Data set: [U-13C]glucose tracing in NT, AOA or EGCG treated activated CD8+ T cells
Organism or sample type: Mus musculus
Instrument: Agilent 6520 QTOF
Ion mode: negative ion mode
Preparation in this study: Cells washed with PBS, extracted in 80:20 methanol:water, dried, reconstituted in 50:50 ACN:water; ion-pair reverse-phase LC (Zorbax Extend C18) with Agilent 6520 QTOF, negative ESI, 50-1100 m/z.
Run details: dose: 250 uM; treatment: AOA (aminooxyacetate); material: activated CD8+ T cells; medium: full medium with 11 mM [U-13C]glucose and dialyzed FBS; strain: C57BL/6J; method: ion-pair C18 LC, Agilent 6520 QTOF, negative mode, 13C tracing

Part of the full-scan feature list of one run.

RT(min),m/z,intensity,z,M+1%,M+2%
6.33,758.786,4.6e3,-,-,-
6.33,900.731,2.1e3,-,-,-
6.33,480.869,2.0e3,-,-,-
6.33,585.835,1.7e3,-,-,-
6.33,577.828,1.4e3,-,-,-
6.33,962.741,1.1e3,-,-,-
6.33,742.771,4.4e3,-,-,-
6.33,300.932,2.9e3,-,-,-
6.33,832.741,2.5e3,-,-,-
6.33,622.810,2.3e3,-,-,-
6.33,551.841,1.4e3,-,-,-
6.33,659.791,1.2e3,-,-,-
6.34,154.972,1.5e3,-,-,-
6.34,591.802,1.4e3,-,-,-
6.34,906.694,1.4e3,-,-,-
6.34,878.741,1.3e3,-,-,-
6.34,693.790,1.2e3,-,-,-
6.34,136.983,2.4e3,-,-,-
6.34,952.700,1.5e3,1,40,34
6.34,974.684,1.4e3,-,-,-
6.35,764.752,2.0e3,-,-,-
6.35,86.986,1.9e3,-,-,-
6.35,806.703,1.2e3,-,-,-
6.35,186.938,2.1e3,-,-,-
6.35,628.778,1.2e3,-,-,-
6.36,298.066,3.2e3,-,-,-
6.36,154.062,2.6e3,-,-,-
6.36,166.061,1.2e3,-,-,-
6.36,179.056,1.1e3,-,-,-
6.36,136.051,4.1e3,-,-,-
6.36,379.145,2.5e3,-,-,-
6.36,230.077,2.5e3,-,-,-
6.36,89.041,2.1e3,-,-,-
6.36,446.976,1.5e3,-,-,-
6.36,117.037,1.3e3,-,-,-
6.36,90.019,1.3e3,-,-,-
6.36,88.040,1.2e3,-,-,-
6.36,156.028,2.5e3,-,-,-
6.36,224.015,1.9e3,-,-,-
6.36,91.031,1.3e3,-,-,-
